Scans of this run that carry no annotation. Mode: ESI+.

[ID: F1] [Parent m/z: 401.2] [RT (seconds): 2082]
mass, int
131.0, 0.19
148.1, 0.04
206.8, 0.06
240.3, 0.02
247.7, 0.06
293.0, 1.00
294.0, 0.08
315.1, 0.15
323.8, 0.17
325.0, 0.03
326.1, 0.02
331.1, 0.02
333.2, 0.16
354.7, 0.03

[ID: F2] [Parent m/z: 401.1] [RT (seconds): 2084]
mass, int
130.9, 0.20
168.8, 0.02
206.8, 0.04
246.9, 0.05
293.0, 1.00
294.1, 0.08
305.5, 0.08
315.0, 0.10
332.7, 0.15
333.5, 0.15
334.3, 0.06
349.6, 0.03
355.1, 0.04

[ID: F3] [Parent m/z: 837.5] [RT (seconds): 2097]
mass, int
283.2, 0.08
300.9, 0.39
360.7, 0.08
362.8, 0.16
399.5, 0.09
411.8, 0.15
430.3, 0.25
446.2, 0.10
447.4, 0.10
467.6, 0.12
537.3, 1.00
554.0, 0.09
581.3, 0.08
632.3, 0.10
653.1, 0.10
692.2, 0.08
698.3, 0.10
714.1, 0.13
737.4, 0.23
769.0, 0.17
778.5, 0.10
779.1, 0.19
780.6, 0.11
800.7, 0.09
818.2, 0.78
819.4, 0.43
835.7, 0.10
837.6, 0.17

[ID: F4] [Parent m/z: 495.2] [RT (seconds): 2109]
mass, int
181.2, 0.03
185.0, 0.07
253.0, 0.32
301.0, 0.11
311.0, 1.00
312.2, 0.06
362.9, 0.04
372.6, 0.04
387.0, 0.04
405.9, 0.05
409.1, 0.15
451.1, 0.02
495.2, 0.04

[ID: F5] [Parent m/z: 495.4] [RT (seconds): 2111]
mass, int
185.0, 0.19
186.0, 0.08
225.2, 0.03
252.9, 0.37
254.1, 0.03
311.1, 1.00
312.0, 0.04
353.1, 0.03
368.8, 0.06
379.2, 0.05
409.1, 0.24
410.3, 0.07
465.8, 0.06
495.2, 0.33

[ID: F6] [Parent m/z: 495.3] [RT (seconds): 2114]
mass, int
184.9, 0.04
230.1, 0.03
252.7, 0.17
271.2, 0.03
311.0, 1.00
312.0, 0.10
354.5, 0.02
381.3, 0.05
409.2, 0.16
410.2, 0.06
423.1, 0.08
438.5, 0.08
448.3, 0.10
495.3, 0.71

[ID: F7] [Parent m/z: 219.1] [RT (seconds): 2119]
mass, int
109.9, 0.04
120.0, 0.08
121.3, 0.05
134.3, 0.04
135.1, 0.05
147.9, 0.06
148.8, 0.03
158.1, 0.07
160.3, 0.04
162.1, 0.05
163.0, 0.11
170.3, 0.04
173.1, 0.04
174.4, 0.02
175.2, 0.05
185.2, 0.02
187.1, 0.07
190.1, 0.14
191.3, 0.06
195.6, 0.09
196.8, 0.03
202.0, 0.15
203.1, 1.00
203.9, 0.18
206.7, 0.20
212.8, 0.07
214.2, 0.04
219.4, 0.14

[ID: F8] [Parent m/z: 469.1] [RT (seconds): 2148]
mass, int
155.0, 0.02
199.1, 0.04
251.0, 0.03
252.9, 0.06
314.9, 0.26
315.9, 0.02
361.1, 0.11
382.4, 0.06
383.1, 1.00
391.2, 0.03
411.2, 0.02

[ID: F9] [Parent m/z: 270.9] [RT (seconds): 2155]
mass, int
79.1, 0.17
81.2, 0.23
82.8, 0.23
86.6, 0.69
98.9, 0.51
107.1, 0.09
116.9, 0.35
137.1, 0.15
139.2, 0.15
147.0, 0.32
166.7, 0.28
169.0, 0.12
173.0, 0.26
176.8, 0.10
184.8, 1.00
202.9, 0.09
213.5, 0.14
215.1, 0.13
225.0, 0.18
227.7, 0.13
235.2, 0.12
241.8, 0.33
243.2, 0.36
253.0, 0.46
254.0, 0.32
256.0, 0.18
263.7, 0.10
271.2, 0.92

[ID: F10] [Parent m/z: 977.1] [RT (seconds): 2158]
mass, int
589.9, 0.17
632.6, 0.48
647.4, 0.19
651.2, 0.20
671.4, 0.47
721.6, 0.34
723.9, 0.05
730.3, 0.07
764.2, 0.08
843.0, 0.27
847.5, 0.37
860.8, 0.23
878.2, 0.63
889.6, 0.40
891.3, 0.55
919.2, 0.95
933.6, 0.08
937.7, 1.00
944.5, 0.52
947.0, 0.36
958.7, 0.29
959.5, 0.54
963.6, 0.95

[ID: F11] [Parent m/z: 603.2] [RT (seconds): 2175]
mass, int
176.0, 0.03
247.1, 0.08
265.2, 0.09
317.4, 0.03
333.1, 1.00
345.3, 0.02
379.1, 0.02
401.2, 0.90
409.2, 0.19
419.1, 1.00
489.6, 0.03
495.3, 0.26
517.2, 0.41
603.3, 0.36

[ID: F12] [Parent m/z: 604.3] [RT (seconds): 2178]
mass, int
253.9, 0.02
265.1, 0.05
317.4, 0.03
333.2, 1.00
334.2, 0.19
349.0, 0.02
381.3, 0.02
400.5, 0.13
401.3, 0.41
402.2, 0.21
405.2, 0.04
409.2, 0.06
419.2, 0.58
420.3, 0.26
495.1, 0.07
496.4, 0.11
500.2, 0.03
517.4, 0.17
518.3, 0.18
604.3, 0.25

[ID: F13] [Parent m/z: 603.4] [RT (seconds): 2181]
mass, int
214.4, 0.06
265.2, 0.07
292.9, 0.04
333.1, 0.82
366.7, 0.04
400.5, 0.12
401.2, 1.00
418.4, 0.03
419.2, 0.66
420.8, 0.04
434.2, 0.02
491.3, 0.10
495.1, 0.10
517.1, 0.36
535.4, 0.04
575.4, 0.07
585.0, 0.08
603.3, 0.29

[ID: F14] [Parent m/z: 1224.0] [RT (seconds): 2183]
mass, int
769.4, 0.08
859.0, 0.05
879.1, 0.03
1071.6, 0.05
1082.0, 0.05
1165.6, 0.05
1177.2, 0.06
1194.2, 0.03
1199.5, 0.01
1223.8, 1.00

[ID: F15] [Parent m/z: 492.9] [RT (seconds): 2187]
mass, int
241.6, 0.16
252.8, 0.14
269.3, 0.09
294.9, 0.11
295.7, 0.12
296.6, 0.07
339.2, 0.09
356.8, 0.13
381.5, 0.07
406.5, 0.07
411.0, 0.31
417.0, 0.10
419.8, 0.09
424.7, 0.42
435.3, 0.65
436.2, 0.11
446.3, 0.29
447.2, 0.17
448.3, 0.77
460.0, 0.08
464.3, 0.07
465.5, 0.32
473.4, 0.45
474.6, 0.83
475.6, 0.21
478.6, 0.11
484.0, 0.18
493.3, 1.00

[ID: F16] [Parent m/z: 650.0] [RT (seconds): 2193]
mass, int
235.2, 0.33
253.1, 0.33
263.0, 0.38
319.5, 0.26
384.9, 0.43
405.7, 0.46
418.9, 0.20
421.2, 0.28
439.2, 0.39
450.4, 0.55
465.0, 0.22
467.3, 0.18
477.4, 0.31
524.0, 0.79
559.1, 0.19
563.3, 0.71
586.8, 0.66
590.5, 0.31
595.3, 0.29
600.9, 0.28
603.7, 1.00
605.3, 0.26
613.3, 0.26
621.0, 0.50
622.0, 0.26
631.5, 0.17
632.3, 0.64
650.4, 0.73

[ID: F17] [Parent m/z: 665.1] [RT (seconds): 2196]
mass, int
252.9, 0.01
389.3, 0.02
557.6, 0.01
605.6, 0.01
646.6, 0.02
647.7, 0.01
665.5, 1.00

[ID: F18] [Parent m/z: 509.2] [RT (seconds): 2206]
mass, int
145.2, 0.06
164.8, 0.17
178.8, 0.31
192.9, 0.08
197.1, 0.12
238.9, 0.89
253.2, 0.04
279.8, 0.15
292.7, 0.07
346.2, 0.04
372.0, 0.02
375.2, 0.28
382.9, 0.10
395.3, 0.15
422.6, 0.14
435.0, 0.04
441.1, 0.15
449.8, 0.07
457.7, 0.24
465.1, 0.13
466.2, 0.09
481.3, 0.16
490.3, 0.03
491.5, 0.07
492.7, 0.12
494.1, 0.10
503.4, 0.07
509.2, 1.00

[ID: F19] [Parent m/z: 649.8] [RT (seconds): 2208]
mass, int
294.7, 0.48
319.1, 0.28
358.7, 0.30
406.9, 0.25
425.3, 0.44
435.3, 0.09
446.3, 0.17
448.3, 0.17
461.1, 0.13
465.6, 0.39
493.0, 0.10
505.3, 0.18
542.4, 0.28
546.4, 0.23
549.1, 0.16
561.1, 0.46
564.2, 0.26
577.3, 0.58
580.5, 0.26
591.6, 0.94
593.1, 0.29
603.0, 0.20
604.3, 0.43
604.9, 0.23
605.6, 0.14
606.3, 0.18
621.4, 0.22
631.3, 1.00

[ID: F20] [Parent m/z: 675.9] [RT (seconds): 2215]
mass, int
255.2, 0.15
323.1, 0.24
379.2, 0.21
424.2, 0.14
431.9, 0.28
445.0, 0.35
452.2, 0.32
459.6, 0.16
491.1, 0.32
525.8, 1.00
543.3, 0.29
559.8, 0.33
575.5, 0.57
585.7, 0.43
590.1, 0.23
612.0, 0.23
614.6, 0.19
617.9, 0.44
619.1, 0.15
629.2, 0.15
631.2, 0.31
633.4, 0.16
645.0, 0.49
647.1, 0.24
657.5, 0.53
658.4, 0.47
665.7, 0.17
669.0, 0.15

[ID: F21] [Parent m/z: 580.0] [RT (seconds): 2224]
mass, int
253.0, 0.13
309.3, 0.17
343.0, 0.14
407.2, 0.18
417.0, 0.12
436.1, 0.21
442.3, 0.09
443.2, 0.13
453.2, 0.09
467.2, 0.28
471.1, 0.16
475.4, 0.10
478.3, 0.12
480.3, 0.17
481.4, 0.09
492.3, 0.20
493.2, 1.00
494.3, 0.50
495.3, 0.07
510.1, 0.07
511.2, 0.11
511.9, 0.09
521.3, 0.13
536.5, 0.32
544.1, 0.16
561.5, 0.13
562.1, 0.31
578.5, 0.90

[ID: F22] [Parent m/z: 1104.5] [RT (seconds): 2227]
mass, int
386.6, 0.05
618.1, 0.06
623.5, 0.04
787.5, 0.28
805.4, 0.08
808.8, 0.03
865.1, 0.01
1017.7, 0.09
1018.6, 0.02
1084.0, 0.13
1104.6, 1.00

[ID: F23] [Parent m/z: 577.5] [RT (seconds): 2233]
mass, int
244.1, 0.01
322.1, 0.01
340.6, 0.01
435.2, 0.01
436.3, 0.01
447.2, 0.02
448.2, 0.03
465.2, 0.17
466.3, 0.04
521.3, 0.01
532.6, 0.01
533.7, 0.05
545.3, 0.01
549.3, 0.01
558.5, 0.01
559.2, 0.01
560.5, 0.03
577.5, 1.00

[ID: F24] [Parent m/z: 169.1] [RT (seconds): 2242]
mass, int
91.9, 0.08
93.0, 0.20
136.9, 0.08
145.5, 0.19
153.3, 0.12
169.1, 1.00

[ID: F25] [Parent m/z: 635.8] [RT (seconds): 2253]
mass, int
213.1, 0.13
251.0, 0.14
252.7, 0.12
305.3, 0.59
325.8, 0.17
377.3, 1.00
415.1, 0.20
451.0, 0.56
455.3, 0.28
477.2, 0.32
493.9, 0.43
495.3, 0.57
497.4, 0.18
505.4, 0.52
507.7, 0.26
531.3, 0.21
549.2, 0.12
550.0, 0.19
552.1, 0.20
578.0, 0.20
588.5, 0.41
593.2, 0.16
594.7, 0.15
603.3, 0.12
605.3, 0.36
607.4, 0.27
617.5, 0.39
624.6, 0.19

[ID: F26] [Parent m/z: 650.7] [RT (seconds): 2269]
mass, int
252.2, 0.06
253.2, 0.04
293.0, 0.10
332.0, 0.10
354.5, 0.08
398.2, 0.09
423.2, 0.06
464.5, 0.10
465.9, 0.10
470.1, 0.04
471.1, 0.04
474.6, 0.08
507.5, 0.16
533.6, 0.10
551.0, 0.10
561.3, 0.08
562.2, 0.14
566.2, 0.20
573.1, 0.07
592.3, 0.07
593.2, 0.10
604.0, 0.16
614.0, 0.07
620.3, 0.19
631.6, 0.14
632.4, 0.42
633.5, 0.09
650.5, 1.00

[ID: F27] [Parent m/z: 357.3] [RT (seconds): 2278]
mass, int
134.9, 0.14
147.0, 0.19
149.0, 0.28
161.1, 0.33
174.9, 0.48
180.9, 0.15
187.0, 0.26
189.0, 0.14
200.7, 0.13
202.9, 0.09
205.1, 0.09
207.1, 0.18
211.2, 0.09
215.1, 0.91
217.1, 0.16
221.0, 0.69
229.1, 0.45
235.1, 0.31
243.1, 0.54
247.0, 0.73
249.2, 0.16
261.1, 0.24
263.0, 0.13
275.1, 0.32
287.4, 0.10
294.8, 0.09
321.3, 0.24
339.3, 1.00

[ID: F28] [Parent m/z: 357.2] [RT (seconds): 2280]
mass, int
121.0, 0.32
132.8, 0.16
135.0, 0.13
149.1, 0.29
161.0, 0.24
175.1, 0.18
185.1, 0.13
189.1, 0.17
195.0, 0.16
198.9, 0.12
203.1, 0.20
204.9, 0.11
207.0, 0.16
211.2, 0.19
213.5, 0.11
215.0, 0.71
221.0, 0.58
225.1, 0.23
229.0, 0.24
235.1, 0.26
243.0, 0.60
247.0, 0.38
249.2, 0.19
261.1, 0.52
275.1, 0.67
301.1, 0.18
321.0, 0.30
339.0, 1.00

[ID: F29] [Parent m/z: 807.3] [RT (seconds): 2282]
mass, int
320.2, 0.24
415.3, 0.83
425.0, 0.11
431.9, 0.20
432.7, 0.35
436.8, 0.23
453.8, 0.39
454.9, 0.34
455.7, 1.00
467.9, 0.45
488.9, 0.25
647.7, 0.36
727.1, 0.23
736.0, 0.51
771.7, 0.14
789.7, 0.20
793.9, 0.40
807.7, 0.22

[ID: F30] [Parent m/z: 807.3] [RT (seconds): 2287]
mass, int
415.0, 0.87
421.0, 0.06
430.1, 0.46
438.6, 1.00
450.5, 0.12
451.9, 0.41
455.3, 0.09
456.1, 0.21
480.1, 0.06
753.2, 0.18
757.7, 0.18
771.0, 0.20
789.0, 0.15
807.3, 0.10

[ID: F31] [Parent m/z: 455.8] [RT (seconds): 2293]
mass, int
164.2, 0.45
171.7, 0.19
211.1, 0.17
243.4, 0.29
277.4, 0.24
295.8, 0.31
311.8, 0.20
313.5, 0.29
314.4, 0.30
320.1, 0.20
322.5, 0.49
323.7, 0.17
340.0, 0.23
348.0, 0.29
353.3, 0.24
369.2, 1.00
384.2, 0.23
385.1, 0.19
398.3, 0.26
412.3, 0.33
414.6, 0.75
416.7, 0.29
417.8, 0.18
426.9, 0.20
428.5, 0.52
437.1, 0.75
438.0, 0.48
448.9, 0.38

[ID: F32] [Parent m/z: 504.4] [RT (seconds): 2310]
mass, int
212.0, 0.05
222.1, 0.12
298.8, 0.14
312.0, 0.10
328.3, 0.08
331.1, 0.13
354.0, 0.06
360.2, 0.11
363.2, 0.36
377.2, 0.59
391.7, 0.12
396.8, 0.07
403.3, 0.06
405.2, 0.63
418.8, 0.53
429.2, 0.06
433.3, 0.09
434.0, 0.10
435.3, 0.04
440.6, 0.16
453.4, 0.07
459.6, 0.10
461.1, 0.49
462.6, 0.08
477.3, 0.17
478.1, 0.29
486.0, 0.10
504.4, 1.00

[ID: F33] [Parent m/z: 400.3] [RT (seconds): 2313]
mass, int
130.1, 0.15
130.9, 0.20
161.1, 0.21
171.3, 0.25
223.1, 0.16
230.0, 0.24
244.9, 0.17
254.2, 0.14
272.0, 0.18
293.1, 0.91
300.0, 0.23
301.6, 0.27
314.4, 0.29
315.2, 0.13
315.9, 0.15
340.0, 0.23
341.8, 0.21
354.3, 0.40
355.4, 0.29
358.5, 0.18
363.4, 0.30
370.7, 0.23
372.9, 0.36
381.3, 0.34
382.4, 0.70
383.2, 0.16
398.7, 0.14
400.3, 1.00

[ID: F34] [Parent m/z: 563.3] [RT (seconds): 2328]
mass, int
166.7, 0.03
184.8, 0.18
186.2, 0.05
215.1, 0.03
223.1, 0.03
252.0, 0.05
253.0, 1.00
253.9, 0.13
270.9, 0.20
311.1, 0.02
331.9, 0.04
340.0, 0.04
369.2, 0.26
370.0, 0.14
379.1, 0.51
434.7, 0.03
448.7, 0.05
455.0, 0.42
456.1, 0.10
477.1, 0.37
478.1, 0.26
502.4, 0.08
563.3, 0.77

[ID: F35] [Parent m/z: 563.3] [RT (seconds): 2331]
mass, int
169.0, 0.06
185.1, 0.07
186.0, 0.04
253.0, 0.87
253.7, 0.07
265.2, 0.04
270.9, 0.14
272.3, 0.02
293.0, 0.02
316.6, 0.05
369.2, 0.23
369.9, 0.04
379.1, 1.00
380.2, 0.25
455.1, 0.43
456.2, 0.16
477.2, 0.33
563.3, 0.66

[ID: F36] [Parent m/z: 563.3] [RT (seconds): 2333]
mass, int
169.0, 0.07
185.0, 0.05
252.9, 0.14
271.0, 0.10
369.1, 0.15
370.2, 0.10
378.4, 0.02
379.2, 1.00
380.2, 0.11
455.0, 0.27
456.1, 0.09
477.2, 0.26
561.3, 0.02
563.3, 0.41

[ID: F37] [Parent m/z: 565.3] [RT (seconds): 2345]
mass, int
252.8, 0.15
324.4, 0.06
360.7, 0.15
370.1, 0.16
371.3, 0.07
379.4, 0.20
380.2, 0.17
381.2, 0.45
454.9, 0.16
456.3, 0.08
457.4, 0.09
464.8, 0.06
478.2, 0.08
479.4, 0.28
487.5, 0.06
489.0, 0.12
496.9, 0.12
504.4, 0.09
505.9, 0.05
506.9, 0.10
521.5, 0.06
524.4, 0.05
528.6, 0.07
546.2, 0.15
547.8, 0.12
548.4, 0.08
549.4, 0.13
565.2, 1.00

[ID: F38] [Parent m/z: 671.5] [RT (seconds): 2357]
mass, int
246.5, 0.03
253.0, 0.33
317.3, 0.04
331.2, 0.05
333.2, 1.00
334.1, 0.14
372.2, 0.08
401.1, 0.40
402.0, 0.06
419.2, 0.04
420.2, 0.06
477.3, 0.10
478.1, 0.10
563.4, 0.33
564.4, 0.04
585.1, 0.68
586.3, 0.11
671.2, 0.77

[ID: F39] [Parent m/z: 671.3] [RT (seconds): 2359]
mass, int
253.0, 0.10
333.0, 0.28
401.2, 1.00
455.5, 0.03
563.2, 0.13
585.2, 0.21

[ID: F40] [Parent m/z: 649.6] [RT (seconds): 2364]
mass, int
252.9, 0.02
270.4, 0.02
271.1, 0.05
292.9, 0.09
294.1, 0.02
325.5, 0.04
379.2, 0.02
477.2, 0.02
563.3, 0.78
564.3, 0.10
588.9, 0.02
649.3, 1.00

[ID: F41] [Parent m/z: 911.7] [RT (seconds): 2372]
mass, int
809.7, 0.01
810.7, 0.01
858.5, 0.02
911.8, 1.00

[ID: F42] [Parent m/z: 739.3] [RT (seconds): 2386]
mass, int
247.1, 0.04
253.0, 0.07
315.0, 0.08
333.2, 0.07
333.8, 0.03
401.1, 0.22
469.1, 1.00
586.3, 0.02
627.1, 0.05
631.2, 0.42
650.5, 0.04
653.3, 0.70
654.3, 0.03
681.0, 0.07
688.8, 0.05
721.3, 0.04
729.4, 0.06
739.4, 0.78

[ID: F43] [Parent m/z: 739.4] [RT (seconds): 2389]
mass, int
253.1, 0.06
315.0, 0.09
361.4, 0.03
401.3, 0.30
402.3, 0.03
429.2, 0.04
469.2, 1.00
470.2, 0.12
477.4, 0.04
575.5, 0.04
631.4, 0.30
632.5, 0.05
653.2, 0.46
654.2, 0.09
655.3, 0.05
681.9, 0.02
721.1, 0.06
722.4, 0.05
739.4, 0.91

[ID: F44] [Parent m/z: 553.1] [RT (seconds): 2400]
mass, int
250.9, 0.32
280.5, 0.16
373.0, 0.10
382.3, 0.13
388.5, 0.25
399.3, 0.07
403.0, 0.14
413.1, 0.39
416.7, 0.17
426.9, 0.34
443.1, 0.13
462.3, 0.25
463.3, 0.15
472.5, 0.26
493.6, 0.14
503.2, 0.17
507.3, 0.38
508.9, 0.30
512.2, 0.12
522.6, 0.21
523.9, 0.30
526.3, 0.26
528.5, 0.15
535.2, 0.40
538.1, 0.21
550.2, 0.12
551.3, 0.33
553.4, 1.00

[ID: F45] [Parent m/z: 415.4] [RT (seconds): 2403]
mass, int
136.0, 0.13
177.2, 0.17
186.7, 0.31
211.1, 0.15
215.2, 0.57
243.8, 0.14
261.0, 0.30
302.3, 0.20
311.3, 0.20
337.7, 0.18
339.1, 1.00
340.4, 0.28
341.6, 0.20
344.6, 0.61
345.6, 0.47
347.2, 0.23
351.3, 0.15
380.5, 0.25
386.0, 0.31
387.1, 0.13
391.5, 0.20
396.0, 0.24
397.4, 0.22
398.6, 0.12
399.4, 0.12
410.6, 0.14
412.2, 0.42
413.0, 0.22

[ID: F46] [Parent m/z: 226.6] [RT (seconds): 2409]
mass, int
85.5, 0.06
86.3, 0.04
136.0, 0.04
157.2, 0.02
176.8, 0.03
182.9, 0.01
184.9, 0.03
194.0, 0.01
197.8, 0.07
198.9, 0.04
200.2, 0.04
203.0, 0.15
206.9, 0.01
207.8, 0.09
208.8, 0.09
210.1, 0.04
213.7, 0.05
215.8, 0.01
216.7, 0.03
219.8, 0.04
220.7, 0.18
221.6, 0.04
224.5, 0.01
226.6, 1.00

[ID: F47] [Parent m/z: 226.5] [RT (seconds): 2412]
mass, int
86.1, 0.16
140.9, 0.26
145.6, 0.09
151.7, 0.06
157.3, 0.05
170.7, 0.37
173.7, 0.14
181.2, 0.13
182.1, 0.10
183.9, 0.18
184.8, 0.31
186.4, 0.12
198.6, 0.27
199.3, 0.10
200.5, 0.20
202.8, 0.60
203.8, 0.12
207.6, 0.26
208.9, 0.73
213.5, 0.29
215.6, 0.10
220.5, 1.00
222.3, 0.14
224.8, 0.14
226.5, 0.69

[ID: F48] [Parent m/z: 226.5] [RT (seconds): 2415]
mass, int
67.5, 0.22
81.0, 0.18
85.9, 0.07
114.2, 0.11
132.9, 0.07
133.8, 0.03
150.5, 0.07
155.1, 0.14
170.2, 0.09
170.9, 0.14
175.0, 0.11
181.2, 0.03
188.5, 0.19
198.9, 0.26
199.9, 0.10
200.8, 0.07
201.8, 0.24
202.6, 0.04
207.7, 0.16
208.6, 0.62
209.8, 0.05
219.6, 0.12
220.7, 0.40
226.6, 1.00

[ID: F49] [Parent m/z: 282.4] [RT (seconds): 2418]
mass, int
95.3, 0.05
120.7, 0.05
134.0, 0.09
150.7, 0.16
166.5, 0.12
181.1, 0.04
183.0, 0.30
200.3, 0.08
207.0, 0.08
209.7, 0.07
211.8, 0.22
213.1, 0.17
236.2, 0.14
238.1, 0.05
239.7, 0.07
240.4, 0.12
252.9, 0.05
254.0, 0.26
258.6, 0.12
259.6, 0.11
263.7, 0.06
264.7, 0.05
265.6, 0.05
269.8, 0.06
270.5, 0.05
271.9, 0.06
272.8, 0.10
282.3, 1.00

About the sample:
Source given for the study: lichen-associated bacterial communities
Mass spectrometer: Ion trap LC/MS Thermo
Preparation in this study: Bacterial extracts analysed by LC-MS on a Thermo ion trap instrument in positive ionisation mode.
Method: positive mode, ion trap LC-MS
Study: lichen-associated bacterial communities extracts positive mode
